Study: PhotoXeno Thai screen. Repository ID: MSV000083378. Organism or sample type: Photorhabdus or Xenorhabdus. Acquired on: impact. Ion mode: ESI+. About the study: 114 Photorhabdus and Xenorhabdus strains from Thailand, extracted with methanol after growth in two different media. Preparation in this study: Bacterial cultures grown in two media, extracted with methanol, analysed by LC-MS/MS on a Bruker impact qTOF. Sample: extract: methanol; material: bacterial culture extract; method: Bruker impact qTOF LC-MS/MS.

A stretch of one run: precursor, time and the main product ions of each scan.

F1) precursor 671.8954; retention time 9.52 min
strong (>30%): 102.066 124.080 133.085 146.093 177.112
medium (5-30%): 99.079 115.074 117.090 131.070 134.089 144.077 155.098 157.122 166.090 168.107 188.103 190.120 199.126 210.117 212.133 220.088 221.092 221.139 232.129 235.112 243.151 253.155 254.143 263.107 265.165 370.234 442.157 442.658 483.317
weak (<5%): 342.240 671.899

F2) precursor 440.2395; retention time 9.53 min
strong (>30%): 220.089 437.193
medium (5-30%): 129.101 131.031 144.080 160.098 164.105 191.083 192.092 193.099 201.066 203.084 204.093 205.100 221.090 231.081 233.080 235.112 236.116 242.088 263.108 277.052 279.077 337.071 376.245 438.198 440.244
weak (<5%): 122.026 145.019 156.103 162.129 232.059 255.075 275.075 305.044 338.082

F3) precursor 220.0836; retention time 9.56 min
strong (>30%): 191.085 192.091
medium (5-30%): 165.070 189.070 190.077
weak (<5%): 115.053 193.096 220.087

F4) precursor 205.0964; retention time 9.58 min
strong (>30%): 127.054 155.060 189.070 190.077 202.077 203.085 205.100
medium (5-30%): 114.045 115.053 126.046 128.061 142.041 145.064 156.064 165.070 178.078 179.083 191.081
weak (<5%): 129.044 129.067 176.062 177.069 200.062 201.069

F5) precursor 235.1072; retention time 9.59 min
strong (>30%): 191.086 192.092 202.078 203.085 220.088
medium (5-30%): 105.032 115.053 165.070 190.077 204.091 205.100 219.081 221.091
weak (<5%): 105.069 127.052 128.061 155.060 178.078 189.071 193.096 201.070 218.074 229.076 231.082 232.085

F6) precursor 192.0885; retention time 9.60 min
strong (>30%): 165.070 189.070 190.076 192.092
medium (5-30%): 115.053 152.062
weak (<5%): 163.054 164.062 166.074 176.062 188.062

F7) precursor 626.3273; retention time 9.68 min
strong (>30%): 102.066 124.080 133.085 626.334
medium (5-30%): 99.079 115.075 117.090 131.070 134.089 144.076 146.093 155.099 166.091 168.107 177.112 221.139
weak (<5%): 103.072 111.073 113.059 157.123 159.102 175.095 175.133 178.115 188.103 190.121 199.125 207.786 210.116 243.152 253.155 370.236 560.377 582.359 583.365 598.338

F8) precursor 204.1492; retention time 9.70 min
strong (>30%): 115.055 127.053 155.059 189.071 190.077 191.087 202.077
medium (5-30%): 99.063 101.020 105.069 114.045 124.044 125.023 127.089 128.061 129.065 130.024 142.042 143.969 144.056 145.065 149.044 151.057 155.089 156.067 158.047 159.080 163.953 165.068 166.072 166.087 178.079 190.036 192.091 193.092 201.070

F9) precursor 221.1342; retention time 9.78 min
strong (>30%): 191.085 192.093
medium (5-30%): 127.050 134.955 165.071 189.070 190.078 193.095 203.085
weak (<5%): 95.084 105.047 105.067 107.043 111.117 112.022 115.054 122.028 130.072 131.085 140.038 142.041 152.059 161.132 163.002 163.040 165.022 174.101 178.077 181.098 189.112 192.043 202.082 203.161 207.071 214.031 219.078

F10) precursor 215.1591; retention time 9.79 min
strong (>30%): 191.085 192.093
medium (5-30%): 98.060 98.094 99.063 102.929 105.033 113.034 115.055 119.004 141.065 142.040 144.023 145.027 148.018 152.059 153.068 165.070 184.153 189.071 190.077 204.092 211.139 212.108
weak (<5%): 97.064 114.092 115.095 116.970 130.054 143.956 163.109 166.086 167.005 172.099 183.981 212.148

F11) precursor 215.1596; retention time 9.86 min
strong (>30%): 191.085 192.093
medium (5-30%): 98.058 98.100 104.048 114.091 115.053 120.057 128.944 134.979 138.125 140.081 143.047 155.035 165.069 167.091 189.068 190.077 191.126 203.089 211.147 213.064
weak (<5%): 100.953 108.087 112.029 113.067 118.997 120.966 127.055 131.001 143.083 148.098 156.980 165.137 201.071 212.131

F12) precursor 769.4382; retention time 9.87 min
strong (>30%): 102.066 124.080 133.085 177.113
medium (5-30%): 99.080 111.073 115.074 117.090 131.070 134.090 144.076 146.093 155.099 166.090 168.106 175.096 188.103 198.222 199.126 210.116 221.138 232.130 240.233 254.142
weak (<5%): 113.058 159.102 161.116 178.115 190.119 193.112 199.093 206.777 221.119 235.793 258.242 276.154

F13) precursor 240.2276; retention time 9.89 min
strong (>30%): 165.070 198.220
medium (5-30%): 95.084 97.101 120.080 126.030 199.225 228.093
weak (<5%): 97.024 98.036 98.057 98.103 104.059 111.117 120.056 125.132 128.141 139.052 149.040 152.949 156.174 159.022 163.977 164.062 164.075 172.076 179.045 182.006 184.167 191.085 192.096 199.151 217.134 219.074 223.172 229.095

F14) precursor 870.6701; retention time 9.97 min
strong (>30%): 100.111 368.291 495.390
medium (5-30%): 101.114 133.086 213.196 224.164 241.191 369.293 496.393 622.488
weak (<5%): 102.067 117.090 124.080 128.106 146.093 156.101 177.112 225.168 370.295 623.492 749.587

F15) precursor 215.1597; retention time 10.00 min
strong (>30%): 189.069 191.085 192.093
medium (5-30%): 99.042 101.002 103.051 112.027 113.068 115.055 128.071 131.046 133.031 134.956 138.124 140.934 141.009 142.040 143.049 145.090 149.016 153.079 155.060 155.079 159.038 163.121 166.125 166.944 172.093 176.076 193.101 194.116 200.067 202.078 203.089 204.080 211.142

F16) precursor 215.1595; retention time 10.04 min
strong (>30%): 189.069 191.086 192.093
medium (5-30%): 98.060 98.092 110.973 113.038 115.055 116.048 117.056 117.069 118.947 123.090 124.073 137.964 137.992 139.127 142.040 143.087 144.026 153.063 154.071 156.082 158.013 163.084 166.143 167.058 170.095 175.086 175.991 184.108 190.070 202.078 203.084 204.096 206.977

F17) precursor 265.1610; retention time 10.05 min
strong (>30%): 98.983 134.980 191.086 192.091 192.109 219.077 220.086
medium (5-30%): 98.958 99.089 100.018 104.907 108.069 109.987 110.048 115.053 118.063 119.083 121.082 126.966 130.934 143.047 146.020 150.952 153.014 153.894 153.956 155.082 167.011 181.010 182.085 193.097 204.092 220.118 220.136 221.095 250.128

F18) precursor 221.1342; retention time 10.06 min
strong (>30%): 191.086 192.091
medium (5-30%): 99.045 115.053 134.963 144.077 150.024 162.947 172.095 189.070 190.078 193.098 202.079 203.087 204.091
weak (<5%): 95.083 104.906 107.045 109.098 114.047 115.953 129.064 131.029 133.033 133.052 139.921 143.118 152.965 155.918 157.078 161.059 163.881 165.070 178.083 189.096 198.241

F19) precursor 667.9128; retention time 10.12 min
strong (>30%): 102.067 124.080 133.085 146.093 177.112 253.154 370.233
medium (5-30%): 99.079 108.085 115.075 117.090 131.070 134.089 143.118 144.076 155.099 166.090 168.107 175.133 182.118 188.104 190.120 199.125 200.128 210.116 221.137 232.129 243.151 254.144 265.165 271.165 342.239 371.236 483.318 484.320 568.359

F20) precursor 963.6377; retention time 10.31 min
strong (>30%): 133.085 608.377 609.381
medium (5-30%): 99.080 102.067 115.074 117.090 124.080 131.070 144.078 166.090 177.111 221.139 610.385
weak (<5%): 113.060 146.093 155.100 157.122 168.108 175.132 188.103 190.119 201.112 210.115 212.133 232.129 254.143 265.165 400.241 608.477 609.429

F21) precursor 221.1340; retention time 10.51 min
strong (>30%): 191.086 192.093
medium (5-30%): 100.940 105.071 115.054 117.069 118.996 119.046 121.100 127.051 128.997 129.927 130.026 137.093 138.124 139.076 139.981 140.034 142.037 150.042 152.967 161.095 164.902 164.943 165.073 167.148 175.043 178.076 178.093 179.139 189.063 192.069 202.080 204.054 205.096 218.070

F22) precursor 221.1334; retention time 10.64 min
strong (>30%): 165.070 191.084 202.077
medium (5-30%): 99.043 100.908 103.007 103.052 110.972 115.053 119.000 120.077 121.012 126.965 128.929 130.066 134.955 135.044 135.079 135.863 137.013 141.016 148.103 149.106 150.127 152.988 153.980 180.963 189.063 192.096 193.092 194.105 203.090 204.094 205.098 218.074 219.104

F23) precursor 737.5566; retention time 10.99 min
strong (>30%): 102.066 124.080 133.085 380.277
medium (5-30%): 99.080 115.074 117.090 131.070 144.077 146.093 155.099 166.090 168.107 177.112 188.103 221.138 381.280
weak (<5%): 108.084 111.072 113.059 132.101 134.089 157.122 175.095 175.133 178.116 190.120 199.126 210.116 232.129 243.153 254.143 265.164 267.194 358.295 382.283

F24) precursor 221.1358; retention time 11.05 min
strong (>30%): 191.085
medium (5-30%): 95.085 97.944 97.993 101.057 101.951 102.914 106.019 115.048 118.925 121.087 124.949 132.956 134.950 134.983 146.096 148.082 159.098 162.946 165.008 166.054 174.108 177.103 177.141 178.053 179.968 189.068 190.074 190.999 191.881 192.091 192.141 203.082 204.092 219.079 219.097

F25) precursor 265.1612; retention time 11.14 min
strong (>30%): 226.253
medium (5-30%): 98.004 98.983 105.070 111.115 111.988 120.047 121.101 127.039 147.048 170.009 170.158 176.937 191.087 192.091 194.098 203.081 220.088 225.239 227.253 244.083 263.119
weak (<5%): 96.979 112.120 113.023 114.029 121.011 125.986 138.936 142.056 180.090 191.118 194.132 202.084 204.101 220.132

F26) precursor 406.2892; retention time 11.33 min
strong (>30%): 166.054 340.283 406.293
medium (5-30%): 102.054 149.026 293.209 294.280 341.288
weak (<5%): 95.082 97.101 98.059 100.111 103.058 109.100 110.105 121.032 131.015 133.105 139.134 150.028 151.022 154.084 167.056 168.050 196.093 197.099 220.170 264.268 279.200 294.214 295.282 321.294 342.288 360.289 389.289 398.261

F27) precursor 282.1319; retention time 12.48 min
strong (>30%): 215.107 222.115 252.126
medium (5-30%): 191.086 192.093 193.078 194.085 199.078 200.083 201.093 202.079 203.085 205.102 206.086 207.091 208.098 209.107 214.100 219.080 220.089 221.105 223.120 228.097 229.124 231.121 235.109 241.124 243.118 253.128
weak (<5%): 180.079 192.068 193.096 198.075 202.101 217.122 234.116

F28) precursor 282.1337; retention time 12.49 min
strong (>30%): 215.107 222.115 252.126
medium (5-30%): 191.086 192.093 193.079 199.077 200.084 201.092 206.084 207.091 208.099 213.092 214.100 216.114 220.087 221.105 223.121 229.122 231.120 241.123 243.121 253.131
weak (<5%): 115.053 147.057 155.064 180.077 194.084 202.096 203.089 209.108 228.098 230.130

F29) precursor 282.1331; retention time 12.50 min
strong (>30%): 215.107 222.115 229.124 252.126
medium (5-30%): 191.085 192.092 193.081 194.085 199.076 200.083 201.091 202.079 206.085 207.092 208.099 209.105 214.100 216.113 219.090 220.089 221.107 223.119 231.120 233.107 234.114 241.123 243.120 253.129
weak (<5%): 160.063 203.086 204.091 205.103 213.092 226.100 228.097

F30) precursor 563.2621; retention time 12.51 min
strong (>30%): 563.265
medium (5-30%): 102.067 124.080 133.085 504.252
weak (<5%): 99.079 108.084 111.073 115.074 117.090 120.076 134.088 146.094 155.099 168.107 175.096 175.133 177.113 178.115 199.125 431.222 445.242 489.228 490.237 491.239 503.240 505.254 545.255
